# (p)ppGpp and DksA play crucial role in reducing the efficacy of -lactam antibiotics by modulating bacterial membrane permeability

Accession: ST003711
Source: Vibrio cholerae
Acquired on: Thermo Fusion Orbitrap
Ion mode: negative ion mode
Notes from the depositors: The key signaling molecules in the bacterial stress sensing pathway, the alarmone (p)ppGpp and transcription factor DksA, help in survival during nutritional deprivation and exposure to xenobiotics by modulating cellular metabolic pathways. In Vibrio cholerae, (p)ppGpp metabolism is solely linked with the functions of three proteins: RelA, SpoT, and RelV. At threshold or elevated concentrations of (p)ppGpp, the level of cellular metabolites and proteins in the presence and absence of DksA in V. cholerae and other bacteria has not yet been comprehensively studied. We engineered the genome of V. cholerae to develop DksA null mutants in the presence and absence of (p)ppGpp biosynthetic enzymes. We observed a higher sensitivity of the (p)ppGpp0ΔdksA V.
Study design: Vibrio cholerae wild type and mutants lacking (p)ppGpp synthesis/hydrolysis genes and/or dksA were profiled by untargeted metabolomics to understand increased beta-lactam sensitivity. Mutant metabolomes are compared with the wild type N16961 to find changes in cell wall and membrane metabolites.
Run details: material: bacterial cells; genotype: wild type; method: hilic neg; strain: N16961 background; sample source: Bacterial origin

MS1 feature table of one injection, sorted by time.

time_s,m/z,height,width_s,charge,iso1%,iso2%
278,614.2736,2.7e4,11,2,59,-
278,248.0332,1.9e4,30,-,-,-
278,257.2399,6.5e3,128,-,-,-
278,282.8090,6.4e3,43,-,-,-
280,358.0143,1.6e4,28,-,-,-
280,302.0069,8.7e3,44,-,-,-
280,689.7215,8.7e3,27,-,-,-
280,507.8769,8.3e3,25,-,-,-
280,577.8151,7.2e3,25,-,-,-
280,413.9759,6.4e3,21,-,-,-
280,356.7416,5.4e3,30,-,-,-
280,340.7287,5.3e3,34,-,-,-
280,487.9084,5.1e3,21,-,-,-
280,188.9717,5.0e3,11,-,-,-
282,266.0883,2.7e4,34,-,-,-
282,283.0689,2.5e4,9,-,-,-
282,284.0818,1.5e4,35,1,27,-
282,429.9497,1.4e4,28,-,-,-
282,135.0298,1.1e4,48,-,-,-
282,579.8122,1.0e4,27,-,-,-
282,431.9470,9.9e3,28,-,-,-
282,237.0520,8.1e3,19,-,-,-
282,352.9452,5.4e3,11,-,-,-
283,214.0488,3.9e4,21,-,-,-
283,280.1040,3.8e4,51,-,-,-
283,351.1775,1.3e4,12,-,-,-
283,198.0748,9.7e3,37,-,-,-
283,277.0153,7.8e3,37,-,-,-
283,285.7834,5.9e3,43,-,-,-
283,287.0442,5.7e3,14,-,-,-
283,324.9138,5.3e3,19,-,-,-
283,450.0074,5.0e3,9,-,-,-
285,204.0199,4.7e4,21,-,-,-
285,228.0645,4.4e4,23,1,12,-
285,380.0616,2.9e4,28,-,-,-
285,206.0169,1.5e4,21,-,-,-
285,188.0460,1.3e4,18,-,-,-
285,212.0905,1.2e4,27,-,-,-
285,242.0519,8.9e3,27,-,-,-
285,301.0598,6.4e3,21,-,-,-
285,125.0355,5.5e3,34,-,-,-
285,190.0431,5.3e3,16,-,-,-
287,505.8794,1.7e4,28,-,-,-
287,187.0612,8.4e3,14,-,-,-
287,160.0614,7.7e3,32,-,-,-
287,350.9479,6.2e3,19,-,-,-
287,147.0297,6.0e3,28,-,-,-
287,130.0689,5.9e3,11,-,-,-
287,693.7160,5.7e3,21,-,-,-
287,563.8382,5.4e3,21,-,-,-
289,99.0086,4.9e4,14,-,-,-
289,190.9519,4.4e4,11,-,-,-
289,174.9779,2.3e4,11,-,-,-
289,302.8405,1.8e4,11,-,-,-
289,400.1112,1.8e4,12,-,-,-
289,273.0021,1.7e4,9,-,-,-
289,257.0279,1.4e4,9,-,-,-
289,452.7030,1.3e4,9,-,-,-
289,279.8581,1.3e4,12,-,-,-
289,304.8378,1.3e4,9,-,-,-
289,378.7704,1.2e4,11,-,-,-
289,192.9488,1.2e4,14,-,-,-
289,338.8173,1.1e4,9,-,-,-
289,201.9970,1.0e4,12,-,-,-
289,217.9709,9.5e3,11,-,-,-
289,238.9367,8.9e3,11,-,-,-
289,340.8145,8.8e3,11,-,-,-
289,450.7057,8.7e3,9,-,-,-
289,439.9785,8.6e3,23,-,-,-
289,216.9446,8.2e3,7,-,-,-
289,176.9750,7.9e3,9,-,-,-
289,297.0827,7.8e3,7,-,-,-
289,230.9051,7.2e3,7,-,-,-
289,454.7003,6.8e3,9,-,-,-
289,131.0842,6.6e3,28,-,-,-
289,539.8594,6.4e3,23,-,-,-
289,617.7860,6.3e3,25,-,-,-
289,286.8666,6.1e3,11,-,-,-
289,528.6331,6.0e3,7,-,-,-
289,149.0454,5.8e3,28,-,-,-
289,380.7678,5.6e3,9,-,-,-
289,364.0878,5.3e3,21,-,-,-
289,839.5844,5.2e3,14,-,-,-
289,225.1861,5.1e3,73,-,-,-
289,360.7992,4.9e3,9,-,-,-
290,228.9079,2.4e4,12,-,-,-
290,161.0454,1.4e4,39,-,-,-
290,277.8610,1.2e4,11,-,-,-
290,541.8564,1.0e4,27,-,-,-
290,376.7731,1.0e4,11,-,-,-
290,474.0438,7.7e3,9,-,-,-
290,436.7289,6.8e3,9,-,-,-
290,212.9339,6.5e3,9,-,-,-
292,216.0362,2.2e4,30,-,-,-
292,543.8534,6.9e3,25,-,-,-
292,264.8846,6.5e3,11,-,-,-
294,356.0172,4.0e4,28,-,-,-
294,366.0459,3.0e4,27,-,-,-
294,503.8824,1.5e4,28,-,-,-
294,382.1388,1.3e4,16,-,-,-
294,340.0432,8.2e3,27,-,-,-
294,85.0041,5.8e3,126,-,-,-
294,158.0821,5.7e3,66,-,-,-
296,415.2200,8.5e3,14,-,-,-
296,580.0260,8.2e3,11,-,-,-
296,489.9056,6.5e3,21,-,-,-
296,328.0901,6.1e3,21,-,-,-
296,171.0663,5.0e3,20,-,-,-
297,187.0724,3.8e4,7,-,-,-
297,391.9939,3.7e4,28,1,18,69
297,162.8422,3.5e4,7,-,-,-
297,221.0223,3.4e4,9,-,-,-
297,267.0736,2.4e4,14,-,-,-
297,467.9236,2.4e4,28,-,-,-
297,465.9263,2.2e4,28,-,-,-
297,161.8422,1.8e4,21,-,-,-
297,345.0803,1.5e4,30,-,-,-
297,244.0828,1.2e4,20,-,-,-
297,79.0551,1.1e4,12,-,-,-
297,469.9207,1.0e4,27,-,-,-
297,248.0413,1.0e4,9,-,-,-
297,412.0911,8.9e3,27,-,-,-
297,691.7187,8.8e3,23,-,-,-
297,167.8366,8.7e3,18,-,-,-
297,223.0193,8.4e3,7,-,-,-
297,388.6581,7.6e3,20,-,-,-
297,157.8626,7.3e3,27,-,-,-
297,618.4452,7.3e3,29,-,-,-
297,615.7890,7.2e3,25,-,-,-
297,166.8605,6.8e3,91,-,-,-
297,395.9881,6.4e3,25,-,-,-
297,166.8332,5.8e3,53,-,-,-
297,581.8096,5.7e3,23,-,-,-
297,302.7462,5.2e3,27,-,-,-
297,298.7520,5.2e3,32,-,-,-
297,673.7474,5.1e3,16,-,-,-
299,204.0336,5.2e4,14,-,-,-
299,258.9782,4.5e4,12,-,-,-
299,372.8640,3.1e4,16,-,-,-
299,284.9710,2.8e4,12,-,-,-
299,207.0275,2.0e4,14,-,-,-
299,126.0559,1.3e4,16,-,-,-
299,201.8020,1.3e4,18,-,-,-
299,347.8844,1.3e4,12,-,-,-
299,345.8873,1.1e4,14,-,-,-
299,300.7491,1.0e4,69,-,-,-
299,506.0934,8.2e3,7,-,-,-
299,282.9574,7.4e3,9,-,-,-
299,170.0238,6.9e3,62,-,-,-
299,544.5127,6.8e3,62,-,-,-
299,123.0450,6.8e3,11,-,-,-
299,173.0455,6.3e3,11,-,-,-
299,154.8686,6.3e3,48,-,-,-
299,406.1358,5.8e3,7,-,-,-
299,320.9786,5.1e3,12,-,-,-
301,370.8667,3.5e4,16,-,-,-
301,155.8655,3.4e4,37,-,-,-
301,129.0192,2.4e4,126,-,-,-
301,446.7966,2.1e4,12,-,-,-
301,280.9603,1.8e4,16,-,-,-
301,444.7995,1.5e4,16,-,-,-
301,260.9754,1.5e4,12,-,-,-
301,309.9106,1.3e4,11,-,-,-
301,520.7291,1.3e4,16,-,-,-
301,428.8253,1.2e4,11,-,-,-
301,356.8901,1.2e4,12,-,-,-
301,522.7265,1.1e4,12,-,-,-
301,430.8227,1.1e4,14,-,-,-
301,448.7939,1.1e4,12,-,-,-
301,374.8615,9.8e3,14,-,-,-
301,504.7553,8.9e3,14,-,-,-
301,578.6880,7.8e3,11,-,-,-
301,311.9077,7.8e3,11,-,-,-
301,179.0116,7.7e3,11,-,-,-
301,447.0104,6.8e3,7,-,-,-
301,506.7523,6.7e3,11,-,-,-
301,297.8692,6.7e3,21,-,-,-
301,502.7580,6.3e3,12,-,-,-
301,652.6205,6.2e3,7,-,-,-
303,259.8163,3.0e4,20,-,-,-
303,354.8928,1.5e4,16,-,-,-
303,173.0567,1.3e4,11,-,-,-
303,241.9896,1.1e4,12,-,-,-
303,594.6619,1.1e4,12,-,-,-
303,518.7319,1.0e4,16,-,-,-
303,219.8454,9.3e3,18,-,-,-
303,580.6848,8.2e3,12,-,-,-
303,265.0945,6.4e3,9,-,-,-
303,654.6182,6.4e3,11,-,-,-
303,315.9222,5.9e3,9,-,-,-
303,432.8201,5.7e3,12,-,-,-
303,412.6215,5.0e3,20,-,-,-
305,145.0505,3.4e4,12,-,-,-
305,274.1411,1.4e4,9,-,-,-
305,473.2184,1.2e4,27,-,-,-
305,542.5153,1.2e4,66,-,-,-
305,217.0353,8.8e3,30,-,-,-
305,596.6593,8.7e3,11,-,-,-
305,338.6889,7.0e3,60,-,-,-
305,256.8221,6.4e3,20,-,-,-
